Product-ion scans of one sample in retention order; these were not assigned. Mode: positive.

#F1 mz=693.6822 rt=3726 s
(184.051,48) (339.369,65) (340.354,60) (393.435,55) (394.425,68) (395.434,48) (411.498,61) (412.401,61) (436.469,160) (437.419,131) (454.553,75) (455.483,60) (552.620,147) (566.523,70) (567.406,74) (594.598,176) (605.481,53) (630.813,47) (633.457,103) (635.581,55) (647.782,59) (648.746,307) (649.681,73) (657.460,60) (658.641,697) (675.669,999) (676.662,888) (677.552,68)

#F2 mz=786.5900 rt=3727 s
(184.013,999) (184.994,38) (390.260,91) (391.274,119) (392.229,70) (393.293,22) (394.317,17) (395.306,25) (396.392,39) (397.395,21) (446.342,15) (447.342,34) (448.380,19) (502.422,12) (524.388,12) (601.578,67) (602.551,30) (603.689,18) (644.807,15) (645.624,123) (725.625,28) (726.577,331) (727.562,167) (728.606,13) (743.621,20) (767.739,50) (768.692,136) (769.755,13)

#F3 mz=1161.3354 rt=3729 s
(267.016,28) (281.112,88) (282.107,39) (283.134,30) (327.145,42) (341.165,93) (343.115,32) (355.142,328) (356.165,84) (357.105,145) (371.183,49) (372.143,27) (429.158,347) (430.176,230) (431.196,284) (503.124,130) (504.237,29) (505.173,65) (652.474,31) (1014.018,35) (1096.962,44) (1102.076,37) (1113.151,999) (1113.837,52) (1127.285,431) (1128.295,35) (1132.363,32) (1144.812,55)

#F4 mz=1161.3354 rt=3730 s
(266.986,58) (281.081,145) (282.049,30) (324.955,24) (340.996,177) (342.093,47) (354.984,347) (355.995,214) (371.208,52) (372.137,28) (429.132,397) (430.062,248) (445.171,64) (446.182,33) (503.231,122) (504.133,140) (576.714,29) (577.543,25) (850.211,24) (998.804,29) (1095.561,36) (1097.798,29) (1110.774,77) (1112.187,999) (1113.781,24) (1126.259,377) (1143.046,45) (1144.637,45)

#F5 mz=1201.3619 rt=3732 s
(573.418,452) (665.514,392) (699.663,365) (734.920,270) (774.772,251) (787.448,328) (795.880,260) (885.766,337) (887.131,687) (898.035,303) (899.044,352) (915.951,247) (920.106,286) (944.945,309) (1005.774,304) (1027.190,298) (1060.458,277) (1092.146,533) (1097.629,259) (1120.085,513) (1140.884,263) (1142.020,999) (1155.893,265) (1168.933,723) (1170.265,492) (1183.056,498) (1184.367,725) (1201.366,310)

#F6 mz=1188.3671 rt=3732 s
(281.063,367) (282.074,112) (326.132,101) (341.077,250) (342.059,244) (355.051,995) (356.047,292) (371.118,114) (429.146,999) (430.151,514) (445.156,108) (446.199,109) (503.176,343) (504.202,256) (608.188,63) (650.898,100) (874.769,75) (1096.179,79) (1110.861,73) (1111.844,126) (1112.446,489) (1125.393,98) (1126.269,267) (1140.886,85) (1157.899,66) (1171.001,180) (1171.973,98) (1172.882,87)

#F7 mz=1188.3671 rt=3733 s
(248.975,29) (267.029,185) (281.062,196) (325.043,73) (327.012,32) (341.040,425) (355.075,932) (369.236,41) (371.129,139) (415.112,33) (429.102,999) (445.155,175) (502.395,47) (503.177,372) (519.252,59) (588.458,33) (651.300,61) (889.225,49) (1027.184,34) (1094.863,46) (1109.853,51) (1110.741,97) (1111.432,383) (1123.932,39) (1125.424,300) (1127.939,53) (1169.920,58) (1170.655,34)

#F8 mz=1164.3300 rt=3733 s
(251.871,27) (267.034,31) (281.007,58) (282.041,26) (283.058,54) (340.945,55) (342.087,59) (342.979,69) (355.087,155) (356.075,133) (357.043,155) (357.955,34) (371.138,28) (429.153,158) (430.134,123) (431.089,205) (432.072,81) (433.114,36) (447.201,36) (503.223,32) (504.201,77) (505.119,108) (506.131,37) (1099.423,38) (1113.348,82) (1115.118,999) (1129.361,445) (1146.170,35)

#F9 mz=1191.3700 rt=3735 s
(267.039,130) (325.024,189) (326.936,149) (341.086,412) (342.103,262) (355.127,999) (356.122,996) (357.125,605) (358.179,533) (429.228,685) (430.217,456) (431.067,486) (432.121,472) (445.169,132) (448.338,235) (503.889,389) (505.114,513) (519.412,252) (565.297,123) (579.342,125) (653.377,150) (877.693,165) (926.289,116) (1114.573,455) (1127.254,244) (1128.325,625) (1172.905,138) (1174.082,159)

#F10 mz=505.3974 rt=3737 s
(149.055,47) (151.122,101) (169.063,66) (179.124,59) (221.086,81) (253.219,85) (281.014,330) (282.065,219) (283.081,565) (283.952,93) (293.293,51) (341.108,112) (343.098,132) (405.267,66) (407.303,87) (415.073,47) (417.177,215) (431.380,66) (442.379,63) (445.391,135) (446.978,134) (459.438,172) (460.335,346) (463.467,85) (469.491,103) (487.367,999) (488.413,194) (496.962,183)

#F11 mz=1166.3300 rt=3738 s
(92.972,372) (114.152,350) (129.070,357) (167.050,406) (196.217,461) (219.778,484) (237.228,451) (276.221,368) (284.930,443) (326.744,459) (410.896,452) (470.726,412) (839.080,444) (919.487,448) (939.442,459) (1132.410,441) (1157.948,999)

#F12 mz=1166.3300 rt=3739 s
(355.103,12) (356.121,11) (357.063,12) (358.322,7) (430.363,7) (431.245,10) (432.144,6) (433.072,15) (1115.316,6) (1116.240,9) (1117.281,63) (1131.462,12) (1149.183,7) (1166.325,999)

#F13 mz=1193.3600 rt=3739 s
(267.016,243) (269.127,278) (283.104,310) (341.092,400) (343.030,253) (355.133,498) (356.126,775) (357.071,247) (357.964,497) (373.306,290) (429.169,401) (430.140,335) (431.085,999) (432.107,470) (433.081,420) (508.137,240) (683.524,161) (786.118,164) (803.315,303) (809.833,185) (833.691,160) (867.925,185) (894.604,233) (940.617,167) (1054.015,262) (1116.426,918) (1130.406,230) (1177.017,249)

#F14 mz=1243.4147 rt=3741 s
(293.182,294) (324.143,265) (339.083,346) (576.283,436) (597.451,295) (607.445,397) (632.776,287) (756.689,331) (767.881,380) (776.147,491) (779.808,295) (818.455,640) (835.837,999) (885.766,363) (968.220,323) (995.956,229) (1040.897,557) (1095.107,269) (1150.037,450) (1155.971,550) (1169.293,297) (1181.040,607) (1185.009,360) (1198.109,329) (1207.173,291) (1213.730,681) (1225.215,277) (1225.944,976)

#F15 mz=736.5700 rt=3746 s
(124.999,36) (184.072,999) (185.076,261) (186.077,113)

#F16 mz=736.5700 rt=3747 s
(183.977,999) (184.982,280) (185.992,130) (479.410,13) (497.439,18) (551.543,16) (595.582,25) (612.696,92) (691.527,66) (701.629,10) (718.641,24) (719.631,11)

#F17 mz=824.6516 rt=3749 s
(184.038,801) (184.798,22) (397.419,12) (639.705,36) (640.709,14) (641.608,35) (644.795,29) (662.815,18) (682.871,30) (683.682,999) (684.765,22) (763.690,15) (764.683,338) (765.657,339) (766.728,18) (780.812,17) (781.754,19) (795.435,16) (805.823,26) (806.797,43) (807.696,11)

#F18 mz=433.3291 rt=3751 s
(99.082,147) (127.075,548) (141.043,618) (148.994,156) (208.963,42) (210.990,51) (238.954,13) (275.076,999) (275.726,30) (289.090,882) (293.177,304) (307.196,239) (318.949,64) (320.916,429) (321.913,47) (322.944,421) (323.989,16) (344.221,17) (345.067,35) (370.362,16) (373.261,25) (375.352,37) (388.356,30) (397.335,18) (414.470,41) (415.300,213) (416.221,72) (424.900,104)

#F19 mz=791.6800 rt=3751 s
(183.989,999) (184.977,195) (185.980,82) (605.827,14) (606.596,79) (649.633,29) (650.640,94) (666.736,11) (667.714,16) (731.516,10) (732.632,15) (747.550,33) (748.584,66) (772.729,37) (773.720,82)

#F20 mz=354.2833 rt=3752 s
(103.051,999) (119.109,10) (175.057,709) (267.088,17) (309.327,18) (335.377,11) (336.398,79) (337.242,306)

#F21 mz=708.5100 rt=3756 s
(100.112,13) (184.072,332) (185.076,89) (186.076,43) (439.202,63) (455.219,17) (495.263,816) (551.326,999) (581.364,17) (582.369,27) (607.388,456) (663.451,85) (708.505,24)

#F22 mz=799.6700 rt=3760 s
(183.983,999) (525.370,10) (543.565,17) (547.438,19) (614.700,38) (615.707,16) (616.583,10) (636.682,16) (656.763,15) (657.568,35) (658.641,276) (659.631,10) (675.514,13) (676.677,23) (711.812,15) (725.628,13) (737.902,13) (739.586,204) (740.661,193) (741.612,34) (755.692,18) (756.624,85) (757.620,38) (763.706,12) (766.540,11) (780.864,47) (781.749,296) (782.600,30)

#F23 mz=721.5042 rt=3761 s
(184.009,999) (185.011,156) (407.374,18) (421.296,222) (422.326,317) (423.340,184) (424.363,301) (436.498,20) (483.398,16) (552.677,19) (578.612,21) (579.505,20) (580.722,74) (581.653,18) (588.589,22) (595.450,25) (597.614,83) (601.625,126) (602.578,723) (616.613,21) (623.573,31) (661.644,47) (665.547,19) (676.784,31) (686.723,65) (703.012,58) (703.806,67) (704.645,575)

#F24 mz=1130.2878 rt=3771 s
(250.957,89) (251.922,117) (267.020,395) (268.048,178) (280.999,364) (282.036,75) (324.981,149) (326.073,89) (327.066,89) (328.051,89) (341.034,700) (342.078,399) (355.072,999) (356.078,554) (371.086,915) (372.180,481) (429.115,525) (430.130,369) (445.116,744) (446.149,376) (503.222,115) (504.238,95) (519.300,148) (520.286,141) (999.724,70) (1029.826,151) (1086.577,117) (1113.170,136)

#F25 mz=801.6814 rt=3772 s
(184.015,999) (184.857,35) (659.687,16) (660.636,118) (677.679,10) (741.665,12) (742.678,13) (758.577,13) (783.033,26) (783.757,233)

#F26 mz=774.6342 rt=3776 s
(184.027,999) (184.890,36) (369.454,12) (385.321,21) (390.278,64) (632.724,25) (633.664,694) (634.699,17) (650.613,49) (651.684,12) (731.498,122) (755.821,19) (756.735,110)

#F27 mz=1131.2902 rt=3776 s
(251.011,164) (281.111,263) (325.039,154) (325.989,271) (327.031,139) (340.984,451) (342.074,160) (343.081,258) (344.198,165) (355.001,886) (356.198,617) (357.057,414) (371.120,999) (372.214,358) (373.112,401) (374.105,352) (429.175,355) (430.202,542) (431.090,377) (432.120,154) (445.074,652) (446.107,414) (447.168,386) (448.101,191) (504.232,153) (519.407,132) (521.126,145) (1115.335,286)

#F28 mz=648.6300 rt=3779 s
(184.087,13) (264.322,24) (265.290,14) (391.241,13) (426.400,11) (463.522,12) (490.564,11) (536.461,13) (537.322,11) (548.769,11) (574.527,16) (575.497,11) (586.962,11) (588.570,24) (589.476,24) (590.592,21) (591.502,13) (592.463,40) (593.426,59) (603.693,38) (612.572,27) (613.531,14) (618.752,23) (630.674,999) (631.633,127)

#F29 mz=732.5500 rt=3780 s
(184.024,999) (313.261,16) (341.288,14) (364.248,176) (365.274,33) (366.321,13) (369.357,60) (392.297,63) (393.342,37) (394.422,26) (411.396,15) (420.333,112) (476.313,11) (496.457,11) (591.607,171) (713.813,10) (714.675,87) (715.623,47)

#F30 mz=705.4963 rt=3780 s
(184.072,85) (327.077,336) (453.217,746) (579.357,999) (705.497,672)

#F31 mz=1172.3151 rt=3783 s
(573.924,198) (762.623,199) (790.723,266) (824.294,223) (835.838,209) (838.942,437) (839.994,212) (850.809,200) (873.932,202) (899.831,232) (920.528,202) (973.733,361) (999.558,320) (1001.994,310) (1012.043,525) (1048.072,207) (1092.031,348) (1099.075,295) (1111.274,334) (1113.085,457) (1114.071,327) (1116.299,574) (1127.831,428) (1129.665,260) (1138.097,242) (1155.187,999) (1156.127,554) (1158.327,360)

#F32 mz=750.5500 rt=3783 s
(146.981,22) (184.072,700) (185.076,159) (186.077,52) (387.288,19) (453.217,41) (579.357,224) (626.581,242) (705.497,999)

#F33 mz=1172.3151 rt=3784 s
(557.390,327) (572.367,354) (620.601,344) (663.484,307) (722.126,276) (773.626,401) (799.621,275) (809.740,440) (824.727,363) (838.852,302) (844.593,337) (855.865,395) (860.759,267) (888.506,467) (904.703,315) (968.785,304) (1082.069,290) (1094.958,314) (1095.907,511) (1098.041,310) (1111.433,301) (1113.854,840) (1118.719,353) (1127.137,834) (1129.184,325) (1136.140,369) (1154.205,689) (1155.025,999)

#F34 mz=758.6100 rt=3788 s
(184.011,282) (266.291,14) (280.997,37) (294.284,15) (339.273,85) (364.246,432) (365.104,11) (367.306,283) (367.951,14) (369.307,35) (390.292,145) (392.277,999) (393.325,16) (395.318,165) (420.346,419) (429.098,17) (446.317,34) (503.211,35) (575.539,10) (617.583,92) (698.512,58) (699.525,116) (739.777,11) (740.663,294) (741.649,40)

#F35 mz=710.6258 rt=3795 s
(311.311,19) (325.381,15) (409.371,46) (410.429,89) (411.432,69) (412.405,25) (413.463,34) (436.480,27) (437.523,38) (438.443,111) (439.463,129) (464.437,22) (465.462,37) (564.653,25) (576.041,16) (576.682,70) (577.609,155) (586.634,35) (605.624,18) (609.545,28) (647.635,82) (652.484,23) (664.523,80) (665.507,999) (666.376,20) (691.956,16) (692.950,66) (693.766,92)

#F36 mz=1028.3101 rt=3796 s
(140.039,30) (188.240,32) (223.063,56) (237.078,999) (238.079,196) (239.074,157) (246.044,26) (272.151,29) (272.175,27) (299.062,32) (307.872,30) (311.098,62) (325.169,24) (389.397,28) (391.214,28) (419.014,36) (487.310,27) (527.050,27) (550.512,26) (557.270,32) (642.106,30) (749.851,31)

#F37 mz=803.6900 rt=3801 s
(183.990,999) (184.984,235) (185.990,84) (414.299,26) (661.672,21) (662.646,301) (678.899,22) (679.710,37) (680.653,17) (743.756,11) (744.694,36) (758.979,11) (759.628,85) (760.656,166) (784.744,90) (785.713,233) (786.452,12)

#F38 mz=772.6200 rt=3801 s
(184.012,821) (197.019,249) (364.320,81) (367.324,79) (378.279,342) (381.455,82) (383.375,69) (390.314,224) (392.311,237) (395.360,123) (406.302,289) (420.321,35) (434.435,65) (532.500,32) (629.657,42) (630.730,46) (631.647,999) (687.688,73) (709.642,59) (711.677,41) (712.628,449) (713.612,544) (714.597,35) (727.716,259) (729.649,177) (753.788,80) (754.683,417) (755.658,119)

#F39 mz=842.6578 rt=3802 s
(184.001,999) (185.111,16) (504.419,12) (578.493,16) (613.552,13) (655.653,31) (656.689,33) (657.631,292) (659.780,10) (701.762,29) (757.628,72) (782.776,48) (783.698,68) (784.749,77) (795.795,10) (806.871,13) (824.014,34) (824.925,69) (825.769,16)

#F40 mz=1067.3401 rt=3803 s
(417.293,465) (428.318,119) (430.301,201) (459.386,124) (757.556,288) (759.572,235) (781.816,170) (785.572,269) (786.755,218) (809.830,132) (811.640,100) (835.692,193) (836.755,158) (856.739,126) (861.330,132) (936.083,287) (939.133,138) (967.891,109) (993.019,126) (995.148,107) (1005.987,177) (1006.855,104) (1007.951,249) (1010.153,248) (1011.655,652) (1023.565,274) (1049.048,999) (1050.091,944)

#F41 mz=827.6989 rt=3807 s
(184.021,999) (185.067,24) (497.549,24) (525.569,14) (535.470,14) (549.606,15) (571.521,195) (573.590,12) (575.507,14) (587.483,15) (599.646,123) (642.742,24) (685.724,29) (686.715,151) (701.724,18) (715.680,24) (729.792,24) (743.724,12) (766.722,47) (767.666,184) (768.684,122) (769.675,31) (783.727,46) (784.669,22) (797.969,26) (808.951,44) (809.815,348) (810.742,18)

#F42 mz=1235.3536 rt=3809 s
(265.990,120) (369.203,129) (429.201,206) (430.058,161) (537.450,269) (560.854,111) (563.491,118) (567.354,295) (610.641,151) (611.407,123) (619.319,99) (798.709,129) (804.720,263) (857.062,168) (863.092,108) (897.529,300) (899.109,187) (912.136,170) (921.845,143) (973.883,133) (974.953,342) (980.474,153) (1039.116,145) (1187.372,999) (1191.978,228) (1201.415,128) (1218.141,218) (1219.541,72)

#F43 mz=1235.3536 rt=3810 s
(429.171,530) (503.109,359) (593.807,204) (625.358,316) (632.678,380) (646.787,120) (743.766,259) (809.714,433) (846.687,925) (977.997,428) (1011.474,128) (1068.079,969) (1078.077,733) (1105.810,429) (1133.138,367) (1161.050,403) (1168.928,293) (1179.997,747) (1185.570,548) (1186.235,855) (1192.748,323) (1200.284,193) (1200.920,556) (1216.819,250) (1218.237,999)

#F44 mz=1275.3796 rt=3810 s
(483.257,546) (494.383,521) (559.525,454) (578.464,360) (597.360,353) (626.320,941) (665.357,439) (767.716,423) (824.797,940) (839.865,434) (883.933,353) (914.382,568) (968.705,551) (983.941,581) (986.000,739) (1011.984,842) (1019.605,867) (1118.124,501) (1161.205,612) (1171.134,520) (1214.365,424) (1215.127,623) (1216.545,526) (1223.254,999) (1230.381,666) (1241.365,991) (1258.219,447) (1259.188,929)

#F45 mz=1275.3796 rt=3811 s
(664.726,140) (666.007,107) (671.715,118) (693.518,171) (747.595,108) (866.005,127) (888.771,122) (911.052,109) (932.299,132) (949.015,109) (955.902,128) (968.862,999) (999.849,114) (1002.999,116) (1031.811,117) (1037.568,153) (1143.074,146) (1163.064,122) (1170.081,131) (1201.001,240) (1221.329,113) (1222.112,362) (1231.158,126) (1240.326,108) (1241.430,179) (1244.088,238) (1257.047,718) (1258.126,213)

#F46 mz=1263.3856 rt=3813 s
(265.093,89) (266.919,94) (281.052,400) (283.047,81) (325.928,141) (341.079,346) (355.076,609) (356.358,96) (357.001,200) (429.157,172) (430.081,585) (431.096,386) (503.061,122) (504.132,110) (505.397,318) (651.161,137) (652.214,117) (657.482,88) (694.997,218) (717.377,210) (798.900,130) (891.386,192) (933.916,211) (1065.860,283) (1176.403,242) (1187.283,999) (1201.377,437) (1246.149,539)

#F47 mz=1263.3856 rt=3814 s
(281.120,306) (282.050,115) (326.849,196) (341.097,175) (341.969,290) (355.169,985) (429.158,999) (430.164,599) (503.132,621) (504.237,288) (577.186,107) (578.444,303) (650.805,117) (755.346,128) (825.381,106) (837.606,125) (843.979,110) (991.846,175) (1006.661,146) (1007.901,106) (1123.676,142) (1148.404,160) (1185.424,271) (1186.397,296) (1200.481,415) (1207.095,169) (1209.147,123) (1245.371,222)

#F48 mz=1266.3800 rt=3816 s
(281.138,579) (343.019,505) (355.077,370) (356.105,274) (357.032,516) (372.092,453) (429.177,491) (430.185,310) (431.122,648) (431.974,860) (504.213,394) (505.474,426) (577.275,755) (579.252,442) (581.023,459) (725.360,345) (819.884,362) (916.092,244) (996.522,278) (1010.734,607) (1108.707,557) (1172.035,348) (1181.130,430) (1189.385,999) (1203.407,385) (1205.473,350) (1206.571,514) (1248.827,229)

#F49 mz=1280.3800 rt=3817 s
(794.721,344) (971.852,299) (1011.910,213) (1013.725,217) (1036.906,491) (1041.017,592) (1078.082,524) (1148.145,280) (1187.109,164) (1220.090,328) (1221.773,143) (1262.335,999)

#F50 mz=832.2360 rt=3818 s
(147.065,24) (149.044,341) (167.055,72) (184.072,94) (207.032,16) (221.083,415) (223.062,16) (225.042,199) (239.094,204) (266.998,38) (281.050,357) (285.008,282) (295.101,19) (299.061,471) (326.965,25) (341.016,165) (344.975,113) (355.069,999) (359.027,266) (373.080,14) (400.983,101) (415.035,223) (418.994,57) (429.087,51) (460.952,13) (475.002,17) (489.055,18) (649.513,12)

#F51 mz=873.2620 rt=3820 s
(184.082,81) (411.196,48) (492.561,46) (561.474,40) (591.515,38) (599.534,999) (600.349,47) (603.669,40) (615.565,39) (616.779,37) (687.786,64) (690.767,70) (711.833,39) (731.689,51) (743.490,38) (812.150,42) (812.810,206) (813.689,864) (814.667,452) (816.045,42) (827.864,60) (829.320,188) (830.726,58) (837.769,84) (838.890,38) (854.978,224) (855.917,195) (864.801,43)

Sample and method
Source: Mus musculus
MS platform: LTQ Orbitrap Velos
Study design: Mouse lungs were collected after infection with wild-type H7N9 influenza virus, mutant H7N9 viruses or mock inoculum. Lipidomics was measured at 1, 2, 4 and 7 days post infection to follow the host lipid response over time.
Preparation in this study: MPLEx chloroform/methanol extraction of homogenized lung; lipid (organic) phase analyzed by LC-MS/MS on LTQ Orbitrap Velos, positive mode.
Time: 4 days
Method: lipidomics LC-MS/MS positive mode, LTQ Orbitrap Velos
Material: lung
Title: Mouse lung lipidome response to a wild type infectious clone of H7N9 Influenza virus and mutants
